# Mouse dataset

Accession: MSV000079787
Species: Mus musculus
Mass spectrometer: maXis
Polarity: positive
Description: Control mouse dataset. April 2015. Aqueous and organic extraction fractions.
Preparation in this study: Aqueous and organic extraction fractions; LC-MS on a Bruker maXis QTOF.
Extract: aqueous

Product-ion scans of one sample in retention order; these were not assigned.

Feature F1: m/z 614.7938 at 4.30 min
102.0565|21%  110.0723|49%  120.0797|41%  129.1019|55%  136.0767|23%  157.0945|20%  159.0919|22%  171.1133|38%  173.1273|100%  174.1303|31%  183.1498|19%  187.1084|31%  195.0719|22%  199.1077|24%  201.1253|40%  212.1032|18%  215.1420|22%  216.0930|17%  217.0798|53%  226.1539|19%  227.0969|21%  240.1315|20%  244.1243|28%  245.1333|19%  257.1277|36%  257.1588|19%  261.1534|18%  266.1225|21%  285.1354|26%  296.1207|19%  314.1343|41%  367.1967|20%  545.2601|22%  548.2742|22%  548.6100|20%  548.9341|31%

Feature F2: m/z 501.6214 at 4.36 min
110.0706|48%  112.0843|24%  120.0818|35%  129.1012|65%  130.0828|25%  136.0743|100%  137.0750|35%  141.1046|20%  143.1144|21%  147.1102|25%  167.1110|24%  173.1306|22%  183.1157|25%  185.1635|45%  197.1238|23%  198.0563|22%  198.1235|34%  199.1080|78%  207.1118|23%  213.1587|34%  215.1011|27%  215.1355|43%  226.1577|24%  227.1008|56%  235.1086|29%  242.1472|21%  254.1631|25%  255.0648|42%  264.1296|22%  282.1433|31%  315.2022|25%  328.1461|23%  344.2089|26%  353.2136|21%  407.2110|26%  487.3337|37%

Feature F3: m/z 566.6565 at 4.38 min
98.0576|16%  104.0535|16%  110.0703|25%  112.0915|18%  120.0818|22%  129.1011|100%  136.0743|26%  141.1014|17%  143.1181|38%  147.0699|15%  159.0861|22%  166.0857|19%  169.0935|17%  171.1139|15%  175.1092|16%  181.0540|15%  186.1220|36%  197.1291|16%  199.1028|20%  201.1220|23%  226.1171|15%  227.0982|21%  229.1467|18%  267.1759|15%  272.1642|16%  283.1325|16%  297.1572|16%  300.1620|20%  340.1807|16%  369.2098|15%  393.1922|18%  419.1921|16%  455.3023|20%  483.7754|18%  512.2744|15%  536.2679|16%

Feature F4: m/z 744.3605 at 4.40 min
110.0714|18%  129.1013|56%  136.0775|24%  145.0603|18%  155.0821|16%  159.0752|16%  166.0900|16%  169.0951|25%  183.1505|21%  186.1235|27%  201.1160|18%  216.0977|18%  216.1372|18%  217.0847|19%  227.1017|17%  244.0947|16%  244.1256|24%  247.1120|59%  248.1113|19%  258.1093|22%  260.0843|55%  283.1748|100%  284.1770|27%  300.1487|19%  303.1251|16%  331.1281|34%  346.1478|17%  357.1437|19%  399.2237|26%  402.1591|57%  403.1624|29%  515.2433|23%  529.2747|73%  530.2896|22%  614.3141|17%  685.3774|19%

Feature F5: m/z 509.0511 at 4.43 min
93.0677|16%  120.0819|28%  124.1129|17%  129.1017|100%  130.0897|18%  141.1006|14%  143.1168|45%  168.1095|15%  171.1120|55%  172.1087|19%  185.1301|14%  189.1618|16%  191.0748|17%  195.0805|14%  200.1378|19%  201.1192|22%  208.0998|15%  209.1265|18%  213.0846|15%  226.1525|29%  227.1583|15%  228.1362|14%  229.1178|15%  230.1318|17%  254.1471|20%  263.1503|15%  284.1274|36%  359.2628|27%  360.2661|23%  363.1750|15%  384.1459|17%  397.0889|15%  397.2086|22%  412.2242|14%  463.3015|14%  488.3091|29%

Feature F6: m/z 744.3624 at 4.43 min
129.1015|100%  159.1142|43%  173.1281|28%  185.1245|46%  186.1275|23%  187.0751|25%  195.0835|32%  201.1203|23%  211.1423|34%  244.1655|25%  247.1123|25%  254.1469|36%  259.0818|25%  260.0872|45%  266.1149|24%  274.0934|25%  275.1347|26%  281.1307|26%  283.1768|70%  312.1628|31%  355.1843|36%  356.1472|29%  399.1906|28%  402.1623|45%  403.1664|35%  443.2271|26%  529.2803|50%  538.2698|25%  541.2518|23%  550.2800|26%  622.0207|24%  642.3318|24%  684.3557|27%  702.3501|25%  731.4037|25%  737.3741|27%

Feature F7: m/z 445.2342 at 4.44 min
110.0698|41%  112.0866|17%  120.0796|22%  129.1031|31%  136.0729|15%  141.1011|16%  143.0810|16%  155.0808|16%  155.1159|16%  159.0904|100%  164.1173|16%  166.0597|44%  173.1276|25%  187.1339|19%  201.1189|29%  204.1349|23%  217.0799|16%  220.1077|33%  223.1537|26%  229.1526|61%  237.1317|50%  238.1506|23%  241.1291|38%  251.1521|19%  258.1489|17%  269.1182|24%  271.0602|42%  286.1486|40%  345.1902|16%  351.2137|20%  388.1933|16%  390.2093|20%  405.2173|42%  406.2315|28%  416.1953|20%  433.2215|39%

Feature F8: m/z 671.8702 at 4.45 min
104.0533|37%  110.0707|26%  115.0836|23%  129.0642|26%  129.1020|71%  136.0743|23%  159.0882|53%  185.1627|37%  186.1238|30%  187.0701|26%  187.1432|25%  199.1069|63%  201.1182|42%  211.1422|23%  213.1557|27%  216.1398|30%  226.1467|27%  227.1011|67%  247.1095|28%  248.1080|34%  258.1082|23%  282.1710|25%  283.1761|57%  292.1335|26%  357.1421|30%  371.1899|26%  406.2061|26%  413.2391|28%  419.2376|26%  470.2245|28%  512.2558|24%  530.7745|24%  565.7914|100%  566.2959|50%  639.3455|25%  667.3279|26%

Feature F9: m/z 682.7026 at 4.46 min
102.0568|10%  110.0706|12%  120.0815|14%  128.1068|12%  129.1022|40%  157.0910|16%  159.0888|10%  166.0836|11%  173.1281|100%  175.1136|12%  175.1305|10%  187.1433|16%  197.1285|12%  201.1212|56%  202.0774|11%  202.1235|20%  212.1383|11%  225.1010|10%  229.1162|30%  235.1103|10%  240.1285|12%  259.0857|17%  271.0602|11%  285.1893|10%  300.1978|17%  340.1468|12%  358.1599|20%  381.2013|10%  389.2360|15%  429.2428|12%  457.2217|15%  472.2880|11%  499.2807|10%  540.0170|11%  622.0268|49%  650.2755|12%

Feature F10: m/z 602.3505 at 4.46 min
110.0711|31%  120.0790|39%  129.1016|49%  136.0744|34%  169.0605|22%  171.0754|29%  173.1227|23%  183.1497|55%  184.1466|32%  185.1247|32%  189.0892|29%  199.1085|24%  201.1266|21%  211.1398|41%  213.0812|22%  216.0983|27%  216.1444|21%  220.1154|20%  229.1168|24%  235.1235|26%  242.1485|21%  246.1786|20%  260.1123|22%  261.1211|39%  295.1607|25%  300.1483|32%  302.1791|22%  371.1933|25%  376.1834|32%  383.1942|30%  392.2165|30%  458.2239|22%  489.2639|100%  490.2747|42%  584.9763|20%  602.3460|49%

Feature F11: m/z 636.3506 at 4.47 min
104.0557|25%  114.0541|26%  120.0805|89%  129.1046|100%  130.0849|57%  130.1020|26%  136.0754|34%  171.1101|26%  173.1227|39%  180.0929|26%  181.0952|27%  185.0947|28%  185.1258|32%  185.1657|62%  197.1270|32%  199.1045|56%  201.1206|48%  207.0669|29%  211.1425|34%  217.0804|32%  226.1587|25%  227.0966|58%  228.1325|30%  240.1342|39%  244.0857|26%  258.1389|26%  261.0953|29%  279.1360|27%  326.1674|29%  355.1237|26%  448.1990|25%  465.2000|26%  468.2527|29%  530.2799|86%  530.7782|31%  531.2634|33%

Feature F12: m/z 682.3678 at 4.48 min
98.0596|14%  101.0728|14%  120.0788|18%  129.1008|44%  130.1027|14%  157.0609|17%  169.1309|40%  173.1272|83%  187.1062|16%  197.1265|15%  201.1227|61%  202.0832|15%  205.1147|14%  215.1385|18%  216.1317|13%  228.1109|15%  228.1331|14%  229.1169|48%  229.1505|17%  259.0932|26%  282.1535|15%  303.1788|16%  330.1630|14%  340.1516|14%  358.1533|14%  371.2325|14%  389.2397|17%  423.1790|13%  429.2132|14%  454.2889|13%  530.1990|18%  556.2825|14%  557.2688|17%  622.0324|100%  623.0260|17%  673.2884|13%

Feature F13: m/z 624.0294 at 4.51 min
477.9891|6%  540.0037|14%  558.0154|5%  622.0286|100%

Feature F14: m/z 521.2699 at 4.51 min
110.0705|20%  120.0793|71%  129.0659|20%  129.1017|60%  134.0857|15%  136.0777|19%  169.1329|18%  175.1185|15%  185.0900|28%  185.1287|15%  187.1043|14%  187.1394|35%  195.0888|16%  198.1249|18%  200.1328|19%  226.1524|17%  233.1328|16%  242.1554|17%  247.1413|18%  258.1364|17%  271.0584|100%  272.0587|51%  277.1147|14%  285.1499|25%  301.1835|20%  312.1512|21%  331.1280|15%  348.1599|14%  367.2037|16%  371.1519|15%  386.2538|15%  397.1722|17%  397.2119|15%  409.1803|15%  447.2282|18%  493.2059|20%

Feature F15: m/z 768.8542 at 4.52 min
102.0508|33%  120.0753|35%  129.1010|92%  130.1021|24%  136.0757|31%  159.0909|100%  173.0874|26%  200.0752|24%  201.1232|43%  204.0955|27%  215.1399|33%  235.1039|25%  240.0901|24%  243.1093|25%  257.1150|24%  273.1374|24%  275.0978|53%  279.1294|34%  301.1285|25%  309.1916|26%  316.1363|29%  325.1866|25%  331.1786|24%  362.1907|27%  383.2011|24%  493.7393|34%  550.2626|25%  558.2957|30%  574.3436|26%  603.3334|24%  615.2617|24%  646.2938|24%  671.3232|25%  738.3906|28%  766.3793|25%  768.8592|29%

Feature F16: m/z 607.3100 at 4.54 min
101.0728|22%  102.0541|48%  110.0711|44%  127.0845|23%  129.0613|28%  129.1017|100%  136.0776|23%  143.0781|38%  143.1163|23%  147.0792|31%  156.0784|24%  177.0530|41%  178.0555|32%  181.1268|23%  182.0559|24%  183.1501|28%  185.1258|33%  197.1285|40%  201.1251|36%  211.1472|30%  213.1179|23%  226.1173|25%  227.1719|22%  229.1501|23%  240.1350|26%  241.1428|25%  245.1647|23%  284.1637|27%  304.1663|22%  318.1599|25%  343.1978|26%  345.1740|22%  363.2006|26%  398.1991|28%  407.2622|23%  540.3497|23%

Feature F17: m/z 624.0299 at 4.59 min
477.9877|5%  540.0049|12%  558.0153|4%  622.0284|100%

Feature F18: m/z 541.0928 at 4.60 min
110.0711|29%  112.0819|25%  120.0794|64%  129.1035|54%  132.0780|28%  141.1050|24%  143.0811|19%  143.1145|26%  155.0826|23%  157.1306|20%  159.0889|29%  171.1128|25%  177.1038|29%  183.1516|39%  185.0913|22%  191.0850|19%  211.1480|25%  213.1076|30%  213.1383|28%  228.1630|19%  229.1564|22%  240.1349|21%  243.1932|21%  249.0956|28%  264.1387|20%  293.0415|100%  344.1970|26%  397.2163|23%  411.2483|21%  412.1913|24%  440.2034|27%  497.0926|21%  509.2455|19%  515.5845|20%  537.2594|23%  541.0895|34%

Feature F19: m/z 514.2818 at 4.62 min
110.0700|26%  111.0726|21%  120.0797|37%  127.0870|25%  129.1017|43%  143.0816|55%  155.0798|29%  157.0951|21%  168.1148|22%  169.1289|23%  173.1254|27%  185.0907|32%  185.1658|24%  191.0814|34%  195.1107|23%  197.1315|21%  201.1225|100%  211.1099|31%  213.0850|67%  217.1392|21%  227.1080|25%  228.1354|35%  229.1170|38%  229.1481|29%  235.1112|21%  251.1497|21%  271.0634|23%  299.2090|25%  301.1859|39%  308.0938|25%  323.1413|22%  344.1431|47%  384.2124|24%  429.2797|48%  441.1940|39%  484.2424|32%

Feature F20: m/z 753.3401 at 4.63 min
110.0717|33%  116.0750|22%  120.0811|33%  129.1047|41%  150.0585|22%  159.0875|39%  169.0973|25%  173.0945|22%  183.1524|21%  185.0924|23%  187.1083|72%  187.1448|27%  200.1006|23%  200.1408|30%  201.1151|29%  209.0919|29%  216.1374|21%  226.1200|27%  229.1535|21%  242.1058|23%  243.1447|32%  245.1025|21%  279.1332|100%  280.1333|21%  282.1745|40%  283.1704|30%  316.1277|22%  326.1687|26%  363.6846|23%  381.1452|36%  383.2101|23%  556.1713|25%  599.3161|28%  674.3046|25%  687.3129|22%  728.4146|24%

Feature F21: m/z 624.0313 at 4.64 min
477.9881|5%  540.0056|12%  622.0287|100%

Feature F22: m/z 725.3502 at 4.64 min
129.1024|10%  136.0747|12%  157.1332|7%  158.0865|5%  159.0825|6%  167.1196|6%  169.0968|10%  183.1491|8%  185.0873|5%  213.0863|27%  214.0888|9%  214.1544|5%  215.1385|7%  217.1193|10%  244.1262|5%  246.1364|5%  263.1342|5%  266.1100|5%  277.1564|8%  282.1809|5%  284.1216|100%  285.1273|10%  286.1293|8%  333.1882|5%  369.2085|20%  383.2210|5%  397.2085|24%  420.2162|6%  423.2054|5%  432.2755|5%  484.2774|5%  494.2691|6%  560.2679|8%  561.2681|6%  654.2760|7%  722.8635|6%

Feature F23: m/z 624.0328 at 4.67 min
477.9875|5%  540.0053|13%  622.0286|100%

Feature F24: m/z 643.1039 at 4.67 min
104.0538|25%  110.0702|31%  120.0823|33%  127.0817|21%  129.1012|100%  136.0784|24%  156.0795|23%  157.1357|33%  167.0815|23%  169.0961|25%  173.1253|30%  183.1443|32%  187.1087|21%  188.0669|28%  200.1009|28%  201.1199|38%  205.0957|25%  217.0815|23%  226.1221|26%  229.1206|34%  235.1120|22%  244.0885|24%  245.0738|57%  269.1815|22%  274.1068|22%  302.1429|28%  307.2038|23%  339.2015|31%  340.1866|33%  401.2190|22%  415.1748|28%  462.7268|21%  472.2177|23%  530.2385|27%  602.0101|54%  641.3845|21%

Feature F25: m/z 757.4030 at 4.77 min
129.1033|15%  136.0765|15%  141.0625|15%  146.0608|33%  155.0791|24%  155.1160|17%  174.0586|20%  185.0880|16%  187.1050|18%  200.1044|19%  201.1199|22%  213.0855|36%  214.0861|19%  227.0965|17%  241.0867|19%  258.1437|29%  289.0843|63%  290.0858|14%  301.1423|15%  325.1979|17%  326.1750|19%  346.1052|100%  347.1070|15%  348.1096|19%  397.2215|16%  413.1815|16%  431.1916|32%  459.1878|56%  460.1930|19%  478.7805|21%  479.2749|27%  528.3193|15%  566.2932|18%  631.3766|15%  712.3321|20%  757.4013|21%

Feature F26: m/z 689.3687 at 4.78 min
104.0549|22%  110.0716|39%  120.0800|58%  129.1022|100%  130.1048|20%  143.0813|25%  157.0546|21%  158.0435|33%  159.0919|26%  166.0608|45%  167.0817|23%  171.1467|23%  173.0923|21%  173.1269|26%  175.1173|20%  185.0917|21%  185.1279|36%  187.1416|27%  211.1496|26%  213.0868|37%  215.1377|21%  220.1078|20%  223.1481|35%  229.1160|35%  229.1497|25%  237.1338|56%  249.1551|20%  256.1620|34%  258.1346|23%  338.1496|22%  388.0973|27%  501.1752|40%  539.9929|22%  602.0187|30%  622.0174|22%  689.3630|35%

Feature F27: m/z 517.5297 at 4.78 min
110.0719|41%  126.0229|44%  129.1022|60%  132.0795|34%  132.1024|24%  142.0633|25%  143.1166|41%  159.0915|100%  166.0602|32%  169.1297|21%  170.0588|46%  171.1145|37%  186.1222|42%  187.1424|22%  201.0859|26%  209.1417|22%  213.0942|23%  215.1412|28%  220.1079|31%  223.1566|26%  229.1529|22%  233.1506|46%  237.1310|47%  240.1267|24%  258.1442|22%  262.1343|21%  271.0582|66%  272.0630|28%  285.1935|20%  329.1757|23%  330.1635|21%  382.1984|25%  385.2414|32%  404.6599|22%  471.2730|21%  488.2834|26%

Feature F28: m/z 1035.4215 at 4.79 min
186.0707|20%  187.1122|18%  204.0757|20%  209.0947|16%  217.1179|24%  226.1170|23%  231.0582|17%  249.1101|16%  256.1654|16%  273.0757|20%  295.1376|19%  327.2349|21%  370.0835|20%  388.0959|52%  413.2645|16%  417.2024|17%  426.1364|19%  473.1863|28%  501.1772|96%  502.1783|24%  502.2288|20%  503.1868|25%  572.2192|100%  572.2901|18%  573.2196|42%  574.2234|23%  643.2544|54%  644.2573|53%  645.2629|17%  712.3417|17%  756.3350|46%  822.3331|16%  855.4111|24%  955.4792|19%  1033.5474|29%  1035.4221|58%

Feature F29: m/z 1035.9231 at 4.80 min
101.0720|19%  110.0729|16%  129.1008|16%  185.1301|20%  187.1052|17%  199.1048|18%  231.0584|18%  242.1143|16%  244.1288|23%  256.1627|16%  273.0717|16%  388.0956|94%  389.0974|17%  413.2649|17%  427.1406|19%  457.1934|16%  459.2271|16%  473.1799|24%  501.1765|58%  502.1859|27%  572.2159|100%  573.2202|20%  583.3007|24%  643.2568|47%  644.2544|45%  645.2468|20%  667.9796|16%  723.3690|20%  756.3235|34%  757.3328|28%  831.4714|18%  855.4027|17%  954.4443|17%  998.4075|17%  1034.0378|23%  1035.9226|42%

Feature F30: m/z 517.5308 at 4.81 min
110.0713|39%  120.0826|33%  126.0240|26%  129.1017|100%  130.0662|26%  132.0822|19%  136.0756|26%  142.0643|21%  143.1178|38%  158.1056|19%  159.0910|86%  166.0582|66%  170.0604|32%  171.1119|44%  173.1282|25%  186.1232|42%  187.1439|20%  189.0894|20%  201.1250|22%  213.1651|22%  214.1171|19%  217.0855|26%  217.1368|26%  220.1051|23%  233.1503|29%  237.1315|75%  258.1490|21%  271.0606|80%  272.0629|27%  276.1450|21%  284.2002|21%  346.1206|21%  350.2194|25%  355.1744|23%  488.2849|24%  507.7380|21%

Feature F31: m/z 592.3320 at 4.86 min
110.0704|25%  110.1008|25%  120.0822|60%  129.1017|100%  132.0806|21%  136.0740|19%  141.1035|19%  149.0556|20%  159.0876|20%  166.0849|61%  172.1042|26%  173.1297|20%  174.1251|19%  185.0541|22%  185.0918|22%  186.1252|22%  187.0712|23%  187.1112|30%  199.0778|21%  199.1825|21%  211.1119|21%  227.1017|23%  237.1268|39%  267.1797|19%  286.1118|23%  366.2549|22%  371.1960|24%  384.2616|31%  400.1644|31%  419.1640|26%  428.2113|20%  463.2146|19%  484.2130|23%  486.2472|21%  497.3358|36%  572.2578|20%

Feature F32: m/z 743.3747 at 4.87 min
110.0705|24%  120.0786|28%  129.1025|100%  136.0762|73%  147.0735|33%  167.0786|29%  173.1266|28%  175.1104|58%  187.0744|23%  195.0799|24%  217.1374|32%  226.1167|38%  230.0763|24%  243.1391|24%  244.1052|24%  285.1521|28%  298.1781|26%  329.1860|35%  339.2096|26%  341.1546|24%  358.1620|27%  359.1460|28%  361.1876|24%  420.1751|35%  474.2406|25%  486.2147|25%  531.2943|30%  537.7530|27%  554.2379|24%  554.2783|25%  575.2866|27%  613.3441|24%  628.3456|44%  634.9938|23%  638.2974|33%  649.2556|26%

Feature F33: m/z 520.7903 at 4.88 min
102.0565|17%  110.0714|22%  112.0854|15%  116.0706|14%  120.0779|26%  129.1005|36%  130.0677|14%  136.0740|23%  142.0878|14%  159.0915|12%  170.0638|12%  173.1201|23%  187.1433|100%  188.1452|18%  190.1516|13%  197.1322|11%  204.1324|14%  215.1365|20%  219.1454|13%  220.1063|13%  229.1530|12%  231.0973|16%  239.1524|13%  247.1055|20%  265.1098|19%  271.0602|53%  276.1153|12%  279.1651|13%  303.1457|22%  337.2495|11%  344.2088|12%  366.1843|13%  376.7612|11%  389.2478|14%  414.1768|20%  449.2091|12%

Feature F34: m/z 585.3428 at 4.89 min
110.0724|29%  114.0958|27%  120.0788|33%  129.1017|79%  136.0746|28%  141.1018|25%  155.0815|20%  157.1310|23%  159.0865|28%  169.1385|26%  172.0710|23%  175.1193|30%  185.0526|21%  187.1034|34%  195.0751|24%  199.0659|21%  201.1227|58%  212.1375|20%  215.1419|45%  216.0977|33%  221.1305|21%  226.1244|26%  234.1144|22%  243.1243|23%  244.0888|30%  273.1217|19%  280.1577|27%  316.1626|21%  435.1807|26%  452.2063|21%  476.0069|23%  497.1947|20%  499.2841|25%  504.9210|27%  508.2671|23%  558.0233|100%

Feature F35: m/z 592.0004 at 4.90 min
110.0694|25%  120.0791|37%  129.0995|100%  136.0753|30%  143.1145|27%  157.0961|18%  166.0909|31%  173.1250|31%  183.1505|15%  186.1214|27%  187.1105|17%  199.1766|16%  201.1203|30%  205.0975|15%  211.1076|14%  215.1043|20%  218.1533|18%  227.1025|24%  239.1617|18%  240.1384|16%  251.1465|14%  265.1185|24%  285.1834|14%  340.1888|15%  354.1792|14%  366.1633|18%  414.2158|19%  426.1605|15%  488.5850|14%  508.2461|19%  550.2501|17%  554.2395|21%  558.2136|16%  562.2930|16%  569.3087|14%  589.2844|15%

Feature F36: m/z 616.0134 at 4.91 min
110.0717|12%  120.0806|72%  121.0839|14%  129.1007|60%  136.0753|19%  141.1037|14%  143.1178|15%  155.0793|13%  166.0857|77%  171.1127|20%  185.1652|11%  186.1228|100%  187.1427|13%  195.0791|16%  197.1318|13%  201.1300|11%  213.0893|13%  215.1393|12%  227.1033|22%  229.1136|15%  237.1208|18%  267.1824|12%  283.1357|16%  285.1946|18%  295.1727|11%  298.1370|13%  340.1895|16%  356.2309|26%  398.2797|16%  437.2869|12%  441.1834|15%  454.2350|11%  455.2969|34%  466.2922|11%  528.2678|14%  568.3786|38%

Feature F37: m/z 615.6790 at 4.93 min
110.0684|44%  120.0801|100%  129.1017|72%  143.1172|58%  156.0946|20%  159.0903|26%  166.0852|100%  167.0905|32%  169.0604|19%  169.0943|44%  171.0745|21%  183.1487|35%  186.1239|93%  187.1186|21%  191.1146|20%  193.0966|19%  199.1037|27%  215.1096|25%  216.1414|36%  227.1028|49%  227.1399|22%  228.1342|22%  229.1526|31%  237.1174|33%  243.1321|24%  267.1823|27%  285.1867|60%  340.1812|28%  411.1982|31%  413.2505|22%  437.2891|20%  454.2360|22%  455.2941|76%  568.3801|50%  569.3912|23%  607.3131|22%

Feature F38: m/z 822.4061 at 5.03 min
110.0729|14%  120.0797|12%  146.0654|10%  174.0565|24%  187.1059|10%  187.1421|12%  217.0796|11%  223.1556|10%  230.1131|10%  245.0759|24%  251.1476|13%  279.1313|18%  303.0976|17%  352.1978|15%  418.1290|14%  419.1274|13%  427.1859|17%  435.2261|12%  457.2444|18%  457.7523|15%  459.2122|11%  462.2592|14%  484.2676|10%  554.2425|14%  564.2868|10%  600.2322|11%  618.2422|15%  651.6182|10%  663.3375|26%  664.3486|13%  671.3656|12%  684.8377|10%  735.8755|10%  776.4299|12%  777.4352|12%  822.4106|100%

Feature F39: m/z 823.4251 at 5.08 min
102.0556|30%  129.1015|43%  136.0746|31%  181.0952|46%  197.0893|31%  201.1217|36%  214.1173|73%  229.1289|30%  244.1258|25%  245.0712|26%  268.1596|32%  270.1796|25%  280.1666|100%  298.1731|27%  311.1741|26%  313.1538|37%  394.2055|88%  395.2021|38%  412.2144|36%  418.1297|36%  445.2377|36%  493.2763|60%  511.2964|45%  536.2074|31%  552.2382|29%  554.2479|28%  560.2660|55%  564.8085|30%  565.2843|26%  610.3218|66%  611.3217|40%  658.3556|28%  663.3330|30%  776.4111|31%  777.4283|26%  823.4196|55%

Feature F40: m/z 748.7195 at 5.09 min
110.0736|18%  120.0798|46%  129.1022|40%  166.0841|51%  169.0976|23%  173.1300|19%  185.1656|100%  187.1056|23%  199.1071|58%  199.1848|23%  213.1588|31%  215.1391|26%  227.0999|83%  228.1043|28%  237.1251|30%  243.1305|19%  245.0736|20%  258.1092|24%  326.1675|19%  340.1898|30%  341.1907|27%  371.1924|22%  372.1950|24%  439.2507|25%  454.2259|23%  455.7576|18%  519.7776|19%  521.7761|19%  543.2792|20%  556.2615|18%  622.0386|23%  622.3078|23%  639.3258|53%  639.8297|60%  640.3358|72%  702.3660|18%
